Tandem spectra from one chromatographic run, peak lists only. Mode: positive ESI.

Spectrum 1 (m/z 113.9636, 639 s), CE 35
100.0241|44, 91.0571|120, 82.0135|77, 80.0341|167, 79.0540|22, 73.0466|143, 72.9369|26, 71.0289|1000, 69.0696|20, 62.0236|85, 58.9976|38, 44.0130|22, 42.0337|110, 40.9871|25.

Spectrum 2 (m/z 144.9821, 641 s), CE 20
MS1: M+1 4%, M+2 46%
144.9818|49, 131.9614|67, 122.0189|417, 121.9658|1000, 104.0084|81, 103.9553|555, 93.0363|46, 81.0140|33, 75.0258|53, 62.9288|193.

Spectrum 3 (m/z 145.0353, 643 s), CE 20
131.9615|62, 122.0190|395, 121.9659|1000, 104.0084|73, 103.9553|538, 93.0364|37, 81.0141|38, 75.0258|53, 62.9288|186.

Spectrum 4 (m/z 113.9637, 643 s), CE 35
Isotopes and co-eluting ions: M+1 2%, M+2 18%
100.0241|45, 91.0571|122, 82.0135|69, 80.0341|196, 79.0539|37, 73.0466|152, 72.9369|25, 71.0289|1000, 69.0697|23, 62.0236|92, 61.0102|24, 58.9976|53, 44.0130|23, 42.0337|114, 41.0384|23, 40.9871|31.

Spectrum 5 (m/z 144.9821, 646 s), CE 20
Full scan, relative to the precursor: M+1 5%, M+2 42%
144.9818|41, 131.9614|69, 122.0189|402, 121.9659|1000, 104.0084|78, 103.9553|536, 93.0363|46, 81.0141|30, 75.0258|45, 62.9288|197.

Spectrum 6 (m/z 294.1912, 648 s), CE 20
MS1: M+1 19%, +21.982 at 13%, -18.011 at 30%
229.9763|627, 227.2037|731, 123.0802|875, 101.0595|1000, 81.0640|744, 73.0648|786.

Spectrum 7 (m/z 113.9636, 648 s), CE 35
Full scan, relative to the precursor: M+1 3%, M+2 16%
100.0240|42, 91.0571|118, 82.0135|74, 80.0341|167, 79.0539|24, 73.0465|142, 72.9369|28, 71.0289|1000, 62.0236|82, 58.9976|42, 55.0540|22, 44.0129|20, 42.0337|96, 41.0385|31, 40.9871|24.

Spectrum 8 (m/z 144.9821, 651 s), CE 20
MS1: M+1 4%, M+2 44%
144.9818|48, 131.9614|64, 122.0189|344, 121.9658|1000, 104.0084|59, 103.9553|557, 93.0364|31, 81.0140|39, 75.0258|36, 72.0088|21, 62.9288|186.

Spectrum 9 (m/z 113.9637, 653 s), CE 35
100.0240|41, 91.0571|121, 82.0135|87, 80.0341|200, 79.0540|28, 73.0466|131, 72.9368|21, 71.0289|1000, 69.0696|23, 62.0236|100, 58.9976|52, 58.0649|23, 44.0130|20, 43.0177|21, 42.0337|112, 40.9871|39.

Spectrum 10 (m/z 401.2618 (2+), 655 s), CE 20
635.3839|53, 591.3568|78, 564.3582|40, 547.3323|151, 503.3051|90, 459.2773|56, 415.2508|31, 392.7480|82, 384.7365|311, 384.2346|1000, 362.2228|48, 340.2090|68, 265.1643|54, 243.1511|167, 221.6395|39, 221.1380|371, 207.6384|44, 199.1247|324, 195.1226|33, 177.6140|38, 177.1117|339, 155.0985|155, 133.0854|612, 131.0701|45, 124.0803|49, 102.0673|39, 89.0593|509, 80.0542|37.

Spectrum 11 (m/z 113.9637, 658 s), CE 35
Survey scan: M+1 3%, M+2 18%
100.0241|42, 91.0572|101, 82.0135|73, 80.0341|191, 73.0466|121, 71.0289|1000, 62.0236|89, 58.9976|37, 58.0649|21, 55.0540|21, 42.0337|93, 40.9871|32.

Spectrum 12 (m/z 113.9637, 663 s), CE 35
100.0240|49, 91.0571|90, 82.0135|79, 80.0341|164, 79.0540|21, 73.0466|103, 72.9369|21, 71.0289|1000, 62.0236|82, 58.9976|44, 42.0337|102, 40.9871|35.

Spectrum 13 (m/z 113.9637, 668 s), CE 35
100.0241|33, 91.0571|90, 82.0135|73, 80.0341|187, 73.0466|92, 71.0289|1000, 62.0236|88, 58.9976|40, 58.0650|23, 43.0177|20, 42.0337|108, 40.9871|28.

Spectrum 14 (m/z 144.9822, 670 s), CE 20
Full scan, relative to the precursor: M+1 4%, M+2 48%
144.9818|54, 131.9614|63, 122.0189|250, 121.9659|1000, 109.1009|43, 104.0084|51, 103.9553|517, 81.0141|31, 62.9288|179.

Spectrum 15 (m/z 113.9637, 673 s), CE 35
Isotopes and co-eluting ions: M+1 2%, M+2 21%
100.0241|39, 91.0572|67, 82.0136|75, 80.0342|173, 73.0466|64, 71.0289|1000, 69.0697|21, 62.0236|93, 58.9976|47, 43.0177|28, 42.0337|108, 40.9871|30.

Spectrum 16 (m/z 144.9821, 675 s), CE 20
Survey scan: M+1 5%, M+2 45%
144.9819|55, 131.9614|60, 122.0189|219, 121.9659|1000, 104.0084|39, 103.9553|474, 81.0141|32, 62.9288|177.

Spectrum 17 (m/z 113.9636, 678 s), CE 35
100.0241|49, 91.0572|53, 82.0135|84, 80.0342|169, 79.0539|23, 73.0466|57, 71.0289|1000, 62.0236|99, 58.9976|33, 43.0177|36, 42.0337|92, 41.0385|24, 40.9871|34.

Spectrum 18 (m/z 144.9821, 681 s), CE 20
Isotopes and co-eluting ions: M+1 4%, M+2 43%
144.9818|54, 131.9614|58, 122.0189|199, 121.9658|1000, 104.0084|34, 103.9553|569, 81.0140|30, 62.9288|198.

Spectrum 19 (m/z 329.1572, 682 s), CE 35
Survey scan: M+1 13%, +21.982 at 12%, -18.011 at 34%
255.1202|64, 197.0780|101, 183.0624|171, 182.0196|22, 181.0830|80, 165.0519|32, 138.0647|44, 137.0569|108, 125.0206|33, 123.0800|31, 123.0414|139, 98.9839|1000, 97.0646|49, 95.0464|48, 80.0230|62.

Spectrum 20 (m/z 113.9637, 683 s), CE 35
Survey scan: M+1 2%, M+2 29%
100.0240|48, 91.0571|55, 82.0135|82, 80.0341|193, 73.0466|66, 71.0288|1000, 62.0236|93, 58.9976|41, 42.0337|107, 40.9871|26.

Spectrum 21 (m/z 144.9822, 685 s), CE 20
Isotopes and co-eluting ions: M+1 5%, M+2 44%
144.9819|53, 131.9615|65, 122.0190|206, 121.9659|1000, 104.0084|41, 103.9554|549, 81.0141|40, 62.9289|194.

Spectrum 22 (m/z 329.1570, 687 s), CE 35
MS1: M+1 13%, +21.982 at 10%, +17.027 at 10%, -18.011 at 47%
255.1201|87, 197.0781|79, 183.0627|120, 181.0835|66, 165.0524|27, 138.0646|21, 137.0570|72, 125.0207|32, 123.0804|40, 123.0414|169, 109.0646|33, 101.0596|26, 98.9839|1000, 97.0645|37, 95.0464|25, 93.0697|22, 80.0231|40.

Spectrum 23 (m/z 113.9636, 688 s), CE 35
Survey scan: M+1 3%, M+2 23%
100.0241|54, 91.0571|41, 82.0136|85, 80.0342|188, 79.0540|26, 73.0466|66, 71.0289|1000, 62.0236|103, 58.9977|43, 43.0177|21, 42.0337|100, 40.9871|41.

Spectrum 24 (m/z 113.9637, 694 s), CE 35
100.0241|44, 91.0572|46, 82.0135|64, 80.0341|177, 73.0466|51, 71.0289|1000, 69.0696|21, 62.0236|103, 58.9976|50, 55.0540|24, 44.0129|23, 43.0177|30, 42.0337|98, 40.9871|27.

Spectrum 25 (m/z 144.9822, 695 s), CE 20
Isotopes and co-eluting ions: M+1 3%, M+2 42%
144.9819|51, 131.9615|61, 122.0190|161, 121.9659|1000, 104.0084|29, 103.9554|561, 88.0755|33, 81.0141|34, 62.9289|196.

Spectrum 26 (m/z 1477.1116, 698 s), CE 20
1387.5438|455, 1339.9200|486, 1271.2744|445, 1213.7773|521, 1144.0336|1000, 704.1284|459, 392.1984|428, 310.0514|373, 219.0666|384, 159.0485|300, 149.0237|362, 120.0192|302, 115.0134|249, 101.9672|225.

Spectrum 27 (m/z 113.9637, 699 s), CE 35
100.0241|58, 91.0571|44, 82.0135|74, 80.0341|164, 73.0465|51, 71.0289|1000, 62.0236|129, 58.9976|41, 43.0177|26, 42.0337|116, 40.9871|38.

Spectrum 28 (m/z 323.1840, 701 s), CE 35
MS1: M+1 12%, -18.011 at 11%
323.1835|708, 235.1307|357, 231.8898|289, 177.0891|323, 155.1064|363, 153.0545|341, 137.0957|497, 135.0801|478, 125.0207|330, 123.0801|1000, 123.0412|417, 121.1392|309, 113.0597|456, 111.0803|336, 111.0440|392, 109.1009|362, 109.0646|354, 107.0854|403, 103.1405|274, 99.0439|459, 98.9317|269, 97.0646|867, 95.0853|616, 95.0488|455, 94.8883|271, 81.0696|473.

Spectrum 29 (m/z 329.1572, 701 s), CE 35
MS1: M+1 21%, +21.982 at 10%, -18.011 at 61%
255.1205|50, 197.0779|57, 183.0627|121, 181.0830|47, 138.0650|34, 137.0573|64, 125.0206|29, 123.0802|41, 123.0414|172, 121.0624|24, 109.0642|22, 98.9840|1000, 97.0647|36, 95.0853|25, 95.0465|23, 93.0697|21, 80.0230|38, 52.9024|21.

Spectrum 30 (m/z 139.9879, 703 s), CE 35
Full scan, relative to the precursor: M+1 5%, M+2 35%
116.9715|202, 116.9659|354, 99.0440|25, 98.9839|1000, 98.9611|82, 98.9553|122, 97.0644|33, 94.0731|37, 85.0065|26, 84.0446|24, 81.0697|49, 80.9448|226, 69.0696|23, 57.9346|467, 56.9646|71, 56.0574|24, 55.0541|28, 50.9234|21, 43.0540|26, 43.0177|212, 42.0337|32, 41.0385|38.

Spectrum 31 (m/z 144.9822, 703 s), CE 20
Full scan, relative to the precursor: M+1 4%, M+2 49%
144.9818|53, 131.9615|62, 122.0190|167, 121.9659|1000, 104.0084|29, 103.9553|536, 81.0141|37, 62.9288|183.

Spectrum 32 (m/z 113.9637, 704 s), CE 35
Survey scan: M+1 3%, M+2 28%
100.0241|42, 91.0571|45, 82.0135|74, 80.0341|182, 73.0466|46, 71.0289|1000, 69.0697|23, 62.0236|102, 58.9976|44, 58.0649|20, 43.0177|26, 42.0337|105, 40.9871|27.

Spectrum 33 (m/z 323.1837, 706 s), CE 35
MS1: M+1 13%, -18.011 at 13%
323.1820|947, 320.2148|294, 276.8096|312, 209.0776|531, 175.1102|545, 139.0752|394, 137.0956|474, 135.0804|384, 123.0802|1000, 123.0411|583, 121.1012|498, 113.0596|436, 111.0441|435, 107.0850|357, 101.0594|505, 99.0438|347, 97.0645|946, 95.0853|898, 95.0489|469, 85.0645|463, 59.0486|317.

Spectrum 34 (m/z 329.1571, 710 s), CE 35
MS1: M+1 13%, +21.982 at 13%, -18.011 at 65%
255.1198|63, 197.0780|83, 183.0625|123, 181.0832|51, 165.0519|33, 138.0648|43, 137.0571|73, 123.0800|48, 123.0413|143, 121.1008|25, 111.0801|37, 109.0646|24, 99.0438|27, 98.9839|1000, 97.0646|46, 95.0852|28, 95.0465|30, 80.0229|35, 67.0540|28.

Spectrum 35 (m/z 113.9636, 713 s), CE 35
100.0240|48, 91.0571|47, 82.0135|80, 80.0341|183, 73.0465|44, 71.0288|1000, 62.0236|106, 58.9976|39, 43.0177|25, 42.0337|100, 40.9871|40.

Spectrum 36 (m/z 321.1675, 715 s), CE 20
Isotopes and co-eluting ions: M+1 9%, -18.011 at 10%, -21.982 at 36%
321.1670|1000, 314.2336|36, 212.1277|31, 186.7862|36, 113.0596|38, 101.0594|46, 97.0646|62.

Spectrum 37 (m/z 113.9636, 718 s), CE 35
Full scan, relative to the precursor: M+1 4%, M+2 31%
100.0241|41, 91.0571|49, 82.0135|70, 80.0342|169, 79.0540|24, 73.0466|54, 71.0289|1000, 62.0236|110, 58.9976|45, 43.0177|35, 42.0337|101, 40.9871|36.

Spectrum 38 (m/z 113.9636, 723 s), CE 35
100.0241|48, 91.0571|45, 82.0135|79, 80.0342|164, 73.0466|52, 71.0289|1000, 62.0236|110, 58.9976|39, 43.0177|34, 42.0337|100, 40.9871|42.

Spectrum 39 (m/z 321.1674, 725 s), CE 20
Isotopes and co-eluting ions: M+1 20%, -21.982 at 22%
321.1669|1000, 311.1889|21, 251.7159|21, 215.7461|21, 213.1572|24, 171.1452|22, 123.0800|40, 119.8985|22, 115.0750|33, 114.0623|24, 113.0592|45, 111.0803|32, 97.0646|54, 53.9398|21, 51.0549|20.

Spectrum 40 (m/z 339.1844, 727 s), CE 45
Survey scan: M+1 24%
234.1186|38, 123.0803|31, 107.0763|28, 106.0730|1000, 104.0574|28.

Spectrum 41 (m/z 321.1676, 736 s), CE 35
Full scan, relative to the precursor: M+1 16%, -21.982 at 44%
321.1669|1000, 272.9637|203, 233.1502|235, 159.1167|220, 137.0594|241, 135.0803|235, 123.0799|384, 119.0852|278, 117.0148|180, 113.0596|341, 111.0803|417, 111.0437|196, 109.1009|323, 109.0646|246, 107.0853|237, 97.0646|681, 95.0854|222, 57.0695|189, 55.0541|220.

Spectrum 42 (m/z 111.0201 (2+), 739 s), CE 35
149.6283|37, 149.6183|60, 149.6082|74, 149.5986|45, 116.9616|47, 115.9638|128, 113.9635|86, 105.0446|28, 97.0093|35, 95.0489|129, 93.0696|223, 91.0540|143, 88.5030|135, 88.0040|114, 87.0038|45, 83.0853|77, 83.0490|61, 81.0697|51, 79.0540|67, 77.0384|28, 69.0696|50, 69.0333|31, 67.0541|32, 57.0334|29, 55.0540|473, 55.0177|90, 43.0177|1000, 42.0337|91.

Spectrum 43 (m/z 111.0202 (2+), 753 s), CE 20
133.9744|109, 116.9616|57, 115.9639|94, 113.9635|118, 100.0109|48, 99.5120|93, 99.0128|29, 97.0093|130, 95.0491|39, 93.0696|520, 91.0540|108, 88.5030|410, 88.0040|373, 87.5053|103, 87.0039|168, 83.0854|160, 83.0489|136, 81.0696|70, 79.4977|38, 79.0541|48, 77.9987|29, 69.0697|196, 69.0333|53, 67.0541|55, 55.0541|365, 55.0177|81, 43.0177|1000, 42.0337|233.

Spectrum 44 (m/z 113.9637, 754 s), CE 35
100.0241|39, 96.0805|21, 91.0571|56, 82.0135|75, 80.0341|150, 79.0540|22, 73.0466|55, 71.0289|1000, 62.0236|104, 58.9976|40, 55.0541|26, 44.0129|22, 43.0177|36, 42.0337|104, 40.9871|29.

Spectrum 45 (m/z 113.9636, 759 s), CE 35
100.0241|37, 91.0572|51, 82.0136|72, 80.0342|166, 73.0466|62, 71.0289|1000, 62.0236|104, 58.9977|44, 43.0177|43, 42.0337|112, 41.0384|26, 40.9871|41.

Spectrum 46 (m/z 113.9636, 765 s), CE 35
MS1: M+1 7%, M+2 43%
100.0240|58, 91.0572|52, 82.0135|75, 80.0341|182, 73.0466|63, 71.0289|1000, 62.0236|108, 58.9976|46, 55.0540|20, 44.0130|24, 43.0177|47, 42.0337|113, 41.0385|22, 40.9871|38.

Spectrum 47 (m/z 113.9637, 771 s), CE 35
100.0241|40, 91.0571|65, 82.0135|75, 80.0341|164, 79.0540|21, 73.0466|57, 71.0289|1000, 69.0697|22, 62.0236|112, 58.9976|37, 55.0541|26, 43.0177|45, 42.0337|114, 41.0385|20, 40.9871|35.

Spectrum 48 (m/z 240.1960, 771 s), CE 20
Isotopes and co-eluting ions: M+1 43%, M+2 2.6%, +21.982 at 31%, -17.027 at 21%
240.1954|56, 223.1689|118, 187.1478|116, 177.1635|94, 163.1476|34, 149.1322|38, 145.1010|35, 135.1165|89, 131.0852|56, 123.0801|57, 121.1009|277, 119.0852|39, 111.0801|33, 109.1009|286, 107.0852|131, 105.0696|31, 97.1009|81, 97.0645|34, 95.0853|1000, 93.0696|80, 93.0364|80, 83.0853|113, 81.0696|559, 79.0540|45, 75.0258|94, 69.0696|49, 67.0540|154, 55.0540|36.

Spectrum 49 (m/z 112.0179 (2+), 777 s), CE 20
202.3248|23, 197.6882|26, 135.9700|32, 134.9724|30, 117.9594|34, 116.9616|177, 100.0109|182, 98.0070|32, 97.5083|62, 94.0731|38, 91.0055|35, 89.5052|26, 89.0048|68, 89.0017|151, 88.5030|1000, 82.0728|23, 79.4976|114, 71.0489|72, 70.0650|25, 65.0572|24, 58.8843|25, 56.2594|22, 54.6838|24, 49.4803|28, 47.6636|25, 43.0177|51, 42.8944|24, 42.0337|126.

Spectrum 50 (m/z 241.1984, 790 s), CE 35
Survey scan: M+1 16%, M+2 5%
123.0802|38, 121.1010|35, 116.0523|60, 115.0571|69, 109.1009|31, 107.0852|26, 97.0646|23, 95.0853|46, 93.0697|20, 93.0364|854, 83.0853|22, 81.0697|41, 75.0258|1000, 69.0697|27, 67.0540|30, 55.0541|23, 43.0177|48.

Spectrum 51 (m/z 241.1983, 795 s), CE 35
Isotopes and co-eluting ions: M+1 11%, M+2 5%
123.0802|28, 121.1009|24, 116.0523|58, 115.0571|89, 95.0852|31, 93.0364|896, 81.0696|32, 75.0258|1000, 69.0696|21, 67.0540|21, 43.0177|35.

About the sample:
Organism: Homo sapiens
Instrument: Thermo Orbitrap Fusion Lumos Tribrid
Study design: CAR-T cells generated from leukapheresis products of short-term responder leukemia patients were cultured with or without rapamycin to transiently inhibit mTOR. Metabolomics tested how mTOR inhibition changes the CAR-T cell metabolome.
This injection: method: reversed-phase positive mode; material: CAR-T cells; health: leukemia, short-term responder to CD19 CAR T therapy; treatment: untreated control
Title: Immunometabolism determinants of enhanced antileukemic activity upon rapamycin mediated mTOR inhibition in CAR-T cells of short-term responder leukemia patients receiving CD19 CAR T cell therapy
